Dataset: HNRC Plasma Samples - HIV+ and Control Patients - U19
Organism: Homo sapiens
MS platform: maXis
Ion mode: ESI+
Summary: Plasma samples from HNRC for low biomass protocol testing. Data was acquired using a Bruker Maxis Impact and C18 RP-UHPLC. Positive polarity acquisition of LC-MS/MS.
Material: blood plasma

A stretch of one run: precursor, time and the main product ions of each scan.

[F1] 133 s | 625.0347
623.032	20
622.029	100
558.018	4
540.006	12
477.990	4
475.994	3
455.989	2
393.971	3

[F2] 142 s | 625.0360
623.032	19
622.029	100
558.018	4
540.006	12
477.990	5
475.994	3
455.987	2
393.971	2

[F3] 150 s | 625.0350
623.032	19
622.029	100
558.016	4
540.006	12
477.990	5
475.993	3
455.987	2
393.971	3

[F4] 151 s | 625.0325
623.031	19
622.028	100
558.017	4
540.006	12
477.990	4
475.994	2
455.987	2
393.970	3

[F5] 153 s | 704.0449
646.018	5
645.011	18
644.010	100
621.990	4
602.022	12

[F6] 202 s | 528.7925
528.794	71
506.786	6
484.297	6
442.276	4
441.298	4
413.216	4
366.173	4
365.215	6
364.716	44
364.214	100
356.204	13
355.702	20
355.212	5
346.230	6
345.224	12
341.184	4
330.163	6
269.123	5
232.143	6
215.113	5
199.111	6
188.147	6
187.144	65
175.121	13
116.070	6
112.087	4
86.096	6
70.066	8

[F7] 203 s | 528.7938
528.793	66
484.296	9
383.199	6
366.178	7
365.217	12
364.718	38
364.215	100
356.205	12
355.703	20
355.213	4
347.189	4
346.701	4
345.222	11
330.162	5
328.194	4
251.166	7
227.102	8
215.140	10
199.110	4
188.147	5
187.145	65
175.121	18
143.121	4
126.131	4
112.086	13
101.071	7
86.097	5
70.067	4

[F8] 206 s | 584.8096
558.018	14
509.248	12
501.767	17
501.264	39
500.764	68
453.741	6
453.238	10
452.741	48
452.237	100
404.216	11
403.712	47
299.138	10
211.145	7
197.093	6
195.114	34
183.151	35
183.113	5
175.118	17
170.100	9
169.097	38
167.119	17
141.104	26
136.074	7
126.056	28
98.061	13
86.096	7
71.068	5
70.066	21

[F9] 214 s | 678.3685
643.365	12
643.333	10
642.352	26
613.345	5
522.265	5
511.287	11
469.238	6
468.245	5
432.221	7
412.218	5
345.177	13
329.183	9
327.163	11
312.184	6
304.163	9
258.143	14
241.135	6
240.131	14
202.129	11
201.124	32
183.149	7
175.117	16
174.127	6
173.129	100
158.091	6
157.092	6
86.095	11

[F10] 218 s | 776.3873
776.383	23
672.340	5
671.343	10
542.297	9
517.269	5
516.272	15
447.235	9
446.236	10
445.232	100
348.183	10
341.192	8
340.188	21
333.161	7
332.166	43
330.171	4
268.164	16
261.126	47
243.139	5
240.134	6
235.094	12
233.133	13
217.084	8
211.144	26
197.127	4
183.147	20
169.097	11
157.083	12

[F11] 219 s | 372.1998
344.178	12
287.136	6
270.107	5
243.132	3
216.147	5
215.139	50
199.144	3
199.106	2
198.124	4
197.128	6
190.082	6
188.146	10
187.144	100
173.058	6
157.134	3
155.081	6
143.120	4
142.123	4
133.061	15
129.101	5
127.088	5
120.082	3
110.072	5
101.072	6
88.040	4
87.055	5
86.097	17
70.065	9

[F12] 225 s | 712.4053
712.402	100
703.401	5
638.281	3
621.848	4
621.354	4
620.847	13
620.344	16
612.833	4
612.322	4
611.834	8
599.339	4
459.266	8
415.234	3
358.230	8
357.723	15
330.227	3
282.182	6
211.146	9
185.127	6
183.148	11
175.118	10
169.097	3
157.132	4
86.099	4

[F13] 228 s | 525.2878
525.289	100
423.207	5
415.193	6
298.195	5
248.131	5
230.143	6
184.076	8
155.084	6
136.074	9
120.078	6
115.090	5
70.063	5

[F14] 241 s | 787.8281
787.825	100
780.827	4
779.314	6
684.345	9
644.002	10
622.018	5
597.232	4
519.178	8
480.252	8
448.200	5
316.161	6
268.126	4
246.158	5
240.139	8
229.130	7
214.118	4
175.119	12
120.081	5

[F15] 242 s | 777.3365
741.280	13
740.280	20
723.253	11
685.347	40
684.345	95
628.329	10
627.326	19
612.232	10
497.199	34
481.259	12
480.255	90
480.173	15
382.174	10
345.096	10
338.155	11
337.150	38
333.188	100
316.165	11
268.130	25
246.157	32
240.134	62
230.076	30
214.118	21
175.121	44
169.061	10
158.093	13
157.084	15
120.080	31

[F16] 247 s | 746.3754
622.030	6
580.296	5
562.299	5
533.273	5
437.205	5
436.207	5
435.207	12
434.202	100
425.237	5
418.188	6
417.177	9
389.185	13
388.210	5
326.173	6
320.128	5
280.124	8
276.140	8
270.110	16
269.125	26
265.120	5
263.104	5
234.126	5
155.083	13

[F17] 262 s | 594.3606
594.360	18
510.299	3
505.316	4
393.238	2
392.230	18
373.253	3
343.929	2
336.213	4
335.208	21
260.165	3
223.129	11
222.123	100
203.140	5
195.131	7
194.129	53
178.134	3
175.121	2
171.116	6
111.075	3
110.072	30
95.062	3
86.095	6

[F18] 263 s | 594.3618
594.363	15
477.321	7
397.909	5
392.235	20
336.211	9
335.210	27
223.127	21
222.124	97
203.139	7
195.132	10
194.129	100
143.121	7
136.078	5
111.077	9
110.072	58

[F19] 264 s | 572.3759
572.376	100
554.358	5
533.324	3
385.050	10
384.258	6
355.048	3
333.065	11
288.209	5
285.182	5
271.180	8
267.172	15
227.174	3
199.179	3
175.119	22
158.094	5
156.110	7
129.099	3
120.079	5
86.097	10

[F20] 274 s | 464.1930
464.199	6
401.274	4
290.165	4
289.163	15
288.159	100
204.070	9
203.070	78
175.073	6
145.103	4
137.062	12
110.067	6

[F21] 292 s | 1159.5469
1159.552	97
1028.461	6
913.443	21
912.435	35
911.438	67
897.620	7
894.429	6
847.432	7
784.367	13
766.350	20
748.337	6
697.345	7
679.333	7
669.340	6
550.268	9
536.251	18
464.223	11
463.225	41
449.216	18
421.222	8
378.196	7
377.189	16
376.189	100
312.201	6
302.144	6
274.159	7
245.096	9
155.083	8

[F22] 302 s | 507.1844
488.317	10
465.120	10
461.152	18
445.136	9
444.143	29
443.143	100
426.136	10
425.129	53
408.120	8
407.119	36
364.193	9
363.185	8
345.173	20
343.137	11
327.169	24
270.196	7
253.195	13
231.977	8
213.971	14
209.115	10
195.962	16
190.954	13
177.948	14
172.943	23
158.904	16
154.933	22
136.923	19
113.964	9

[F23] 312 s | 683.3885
622.026	35
562.369	8
561.362	8
511.192	5
354.231	13
353.230	100
315.074	7
245.183	9
120.081	5

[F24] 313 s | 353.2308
353.229	100
351.210	10
333.175	6
287.116	7
275.201	9
205.169	7
201.132	8
199.148	7
191.142	7
155.075	7
153.092	7
149.132	12
149.062	7
147.117	7
145.106	8
143.085	7
139.075	16
137.060	10
135.119	8
131.086	11
119.086	10
117.070	7
107.082	7
107.049	12
105.069	8
93.073	10
91.053	7
79.054	13

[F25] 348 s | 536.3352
519.326	8
518.322	25
501.314	3
500.312	5
261.188	3
258.116	4
188.057	3
185.075	9
184.074	100
124.999	4
105.110	4
104.107	19
86.097	9

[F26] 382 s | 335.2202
335.221	100
301.212	5
294.243	9
247.090	7
189.129	6
177.124	8
171.119	8
169.099	5
165.124	5
157.103	7
155.086	7
149.096	8
145.102	6
143.088	7
135.081	5
131.086	6
119.085	6
117.073	7
109.063	8
91.054	8

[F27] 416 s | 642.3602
607.345	5
606.350	4
588.327	8
559.319	11
558.317	42
541.318	5
540.311	9
369.196	21
368.177	3
351.186	7
340.294	18
339.291	100
339.171	3
295.084	3
294.068	3
293.141	3
283.018	3
276.059	4
220.037	11
206.103	5
189.097	5
188.093	28
152.070	9
140.069	6
134.059	4
124.076	4
122.059	16
106.062	3

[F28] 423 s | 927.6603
633.431	3
632.428	12
631.424	32
615.420	3
614.417	13
613.414	32
597.409	5
596.407	24
595.404	58
372.214	4
371.211	21
355.204	3
354.204	21
353.201	100
341.207	9
337.196	3
336.193	19
335.190	96
318.183	6
317.179	32

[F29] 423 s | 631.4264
595.402	4
371.212	3
355.206	2
354.204	16
353.200	88
337.195	3
336.193	23
335.190	100
318.182	8
317.179	45

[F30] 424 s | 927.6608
633.429	3
632.427	11
631.424	28
615.420	3
614.416	11
613.414	28
597.409	5
596.407	22
595.404	56
372.215	3
371.211	14
355.204	3
354.204	18
353.201	92
341.208	9
337.194	2
336.194	21
335.190	100
318.182	6
317.180	34
